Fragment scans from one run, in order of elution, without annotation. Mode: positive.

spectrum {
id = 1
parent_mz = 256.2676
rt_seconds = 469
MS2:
74.0610/1
83.0880/2
88.0775/8
98.9784/2
102.0935/10
103.0965/1
116.1065/2
130.1218/3
144.1399/5
200.2040/1
256.2672/100
}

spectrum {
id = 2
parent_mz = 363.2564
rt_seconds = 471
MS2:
119.0877/8
185.0424/4
203.0544/19
363.2555/100
}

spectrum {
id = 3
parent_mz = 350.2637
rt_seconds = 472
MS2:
90.0187/5
93.0223/14
99.0249/5
112.0297/57
114.0272/5
121.0351/17
131.0032/40
149.0136/39
167.0260/26
223.0531/41
295.1987/10
313.2080/34
314.2114/13
331.2208/100
332.2233/18
}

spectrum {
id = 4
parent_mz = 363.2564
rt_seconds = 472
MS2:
119.0874/12
120.0907/2
164.9851/2
203.0561/12
240.2684/2
241.2737/3
363.2567/100
}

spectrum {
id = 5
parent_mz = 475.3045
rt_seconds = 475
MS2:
241.9295/5
251.0506/97
252.0531/13
253.0567/6
307.1133/100
308.1170/21
363.1759/94
364.1798/23
419.2433/10
}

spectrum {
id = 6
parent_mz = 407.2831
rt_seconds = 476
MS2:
139.1123/3
279.2358/7
313.2111/7
331.2185/6
347.2613/82
348.2639/25
407.2823/100
}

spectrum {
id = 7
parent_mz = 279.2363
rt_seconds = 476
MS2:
85.0291/6
124.0545/14
125.0620/7
137.0636/10
201.0474/6
219.0609/6
279.2346/100
}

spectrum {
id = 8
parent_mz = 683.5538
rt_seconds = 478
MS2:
231.1466/3
350.2627/14
350.7642/7
351.2660/2
353.2714/100
354.2750/24
355.2773/3
}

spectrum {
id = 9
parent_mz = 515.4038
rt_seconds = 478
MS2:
112.0301/24
121.0345/10
131.0023/6
149.0152/17
167.0229/19
223.0522/30
231.1459/61
232.1460/5
233.1382/4
239.2438/4
240.1501/11
295.1969/10
313.2130/30
313.2836/9
314.2129/5
331.2211/52
332.2162/10
349.2245/4
350.2632/100
350.7636/36
351.2643/13
387.2487/37
388.2512/12
405.2593/12
513.3049/4
513.3652/7
}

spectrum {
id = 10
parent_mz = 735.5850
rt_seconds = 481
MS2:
244.1541/8
376.2786/21
376.7804/11
377.2821/3
379.2872/100
380.2906/26
381.2931/3
}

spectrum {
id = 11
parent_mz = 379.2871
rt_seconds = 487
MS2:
109.1043/4
112.0291/4
131.0024/4
149.0125/8
167.0252/4
223.0527/5
321.2173/4
339.2234/35
340.2291/12
357.2373/7
358.2390/8
377.3275/3
379.2878/100
}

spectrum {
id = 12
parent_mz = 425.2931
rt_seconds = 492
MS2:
185.0474/5
203.0538/15
325.2193/57
326.2228/15
338.0988/11
339.0928/7
365.1104/32
425.2938/100
}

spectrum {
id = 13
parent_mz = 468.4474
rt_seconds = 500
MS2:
102.0948/10
311.2977/56
312.3020/15
328.3271/20
329.3318/5
368.3581/100
369.3613/28
468.4474/53
}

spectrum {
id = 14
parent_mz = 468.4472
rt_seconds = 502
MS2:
85.0656/4
102.0918/12
123.1197/8
311.2999/58
312.2993/11
328.3287/11
329.3291/5
368.3569/100
369.3620/28
412.3896/4
468.4467/69
}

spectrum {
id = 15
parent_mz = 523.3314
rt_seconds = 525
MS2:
159.0671/7
365.1106/16
365.2719/7
366.2728/6
381.3079/13
403.2869/10
463.3071/96
464.3120/29
465.3050/5
523.3294/100
}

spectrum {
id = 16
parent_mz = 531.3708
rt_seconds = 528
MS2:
195.1003/12
203.0534/7
251.1275/6
337.2750/5
365.1094/25
366.1152/6
529.4150/100
531.3724/74
}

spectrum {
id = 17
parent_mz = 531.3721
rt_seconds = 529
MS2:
195.1029/7
203.0501/5
229.1470/5
337.2785/8
365.1099/38
528.1825/5
529.4140/16
531.3731/100
}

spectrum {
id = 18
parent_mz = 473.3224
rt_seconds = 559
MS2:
173.0381/3
249.0695/29
250.0738/4
305.1323/64
306.1344/16
307.1402/2
361.1960/100
362.1991/25
363.2001/4
417.2586/19
418.2630/6
473.3242/4
}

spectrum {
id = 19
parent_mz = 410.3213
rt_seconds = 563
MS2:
109.1012/4
121.1025/5
123.1169/6
135.1193/4
137.1287/4
150.0703/12
151.0771/100
152.0796/12
157.1097/4
163.1465/5
165.0893/8
177.1663/4
189.0926/24
190.0946/5
191.1091/20
192.1159/6
203.1087/19
204.1114/4
205.1246/7
206.1196/4
217.1252/4
218.1323/5
231.1427/4
273.1867/7
408.3081/10
}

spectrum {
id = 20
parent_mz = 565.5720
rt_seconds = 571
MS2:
281.2997/14
282.2825/100
283.2846/34
284.2864/4
299.3093/22
300.3127/7
309.3306/17
310.3129/95
311.3173/29
327.3419/24
328.3416/10
365.1059/12
565.5784/6
}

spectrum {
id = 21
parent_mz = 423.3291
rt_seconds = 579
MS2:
81.0715/13
93.0677/3
95.0876/7
109.1025/4
121.1028/10
123.1178/4
135.1186/5
136.0914/3
137.0970/7
137.1340/3
147.1172/5
149.0929/5
149.1318/5
152.0812/3
164.0835/18
165.0919/100
166.0964/12
177.0919/4
187.1097/3
191.1095/3
203.1082/9
205.1240/17
216.1119/3
217.1212/3
231.1365/4
243.1463/3
365.1075/7
}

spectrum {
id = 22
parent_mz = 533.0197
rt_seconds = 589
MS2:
203.0549/15
282.2869/4
336.8039/5
365.1068/100
366.1118/21
367.1175/5
}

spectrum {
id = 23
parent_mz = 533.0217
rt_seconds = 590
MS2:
185.0424/7
203.0532/16
363.7889/4
365.1085/100
366.1066/12
381.7953/6
}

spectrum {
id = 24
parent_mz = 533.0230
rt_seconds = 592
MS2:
185.0431/7
203.0547/11
318.7911/4
336.8076/4
365.1078/100
366.1111/12
367.1144/3
381.8011/5
426.7986/4
}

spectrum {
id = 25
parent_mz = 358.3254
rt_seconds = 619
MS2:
97.1035/4
203.1446/12
205.1625/7
217.1613/3
219.1762/100
220.1794/12
273.2219/15
343.3014/14
}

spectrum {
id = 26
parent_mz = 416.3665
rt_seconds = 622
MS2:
122.0728/2
123.0808/3
150.0678/18
151.0757/100
152.0803/17
164.0834/3
177.0906/3
191.1071/16
192.1117/2
205.1227/3
416.3675/23
}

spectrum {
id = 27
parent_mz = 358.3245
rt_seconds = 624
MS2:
97.1012/3
135.1180/3
161.0965/6
163.1134/5
203.1446/14
204.1485/3
205.1590/8
217.1594/7
219.1750/100
220.1792/14
273.2198/11
274.2240/3
343.2996/14
344.3042/7
}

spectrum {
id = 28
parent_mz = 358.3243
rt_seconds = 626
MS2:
161.0993/5
163.1105/7
203.1425/19
205.1593/7
217.1567/8
219.1750/100
220.1779/21
273.2245/10
301.2596/5
343.3000/13
344.3029/4
}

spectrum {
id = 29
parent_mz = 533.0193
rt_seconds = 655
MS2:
185.0437/5
203.0535/15
318.7930/3
354.8188/2
365.1069/100
366.1102/14
381.8022/3
408.7870/2
426.7976/7
471.8050/2
}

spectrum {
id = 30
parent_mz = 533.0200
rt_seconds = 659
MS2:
185.0457/4
203.0528/11
318.7943/3
336.8051/5
365.1071/100
366.1115/18
367.1112/2
381.8015/3
426.7958/2
471.7975/2
531.3834/3
}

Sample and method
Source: Mus musculus
Acquired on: impact
Study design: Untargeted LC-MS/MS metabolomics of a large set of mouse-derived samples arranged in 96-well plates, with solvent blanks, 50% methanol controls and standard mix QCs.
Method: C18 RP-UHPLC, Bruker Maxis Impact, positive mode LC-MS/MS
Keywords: GNPS, Metabolomics, mus musculus
Accession: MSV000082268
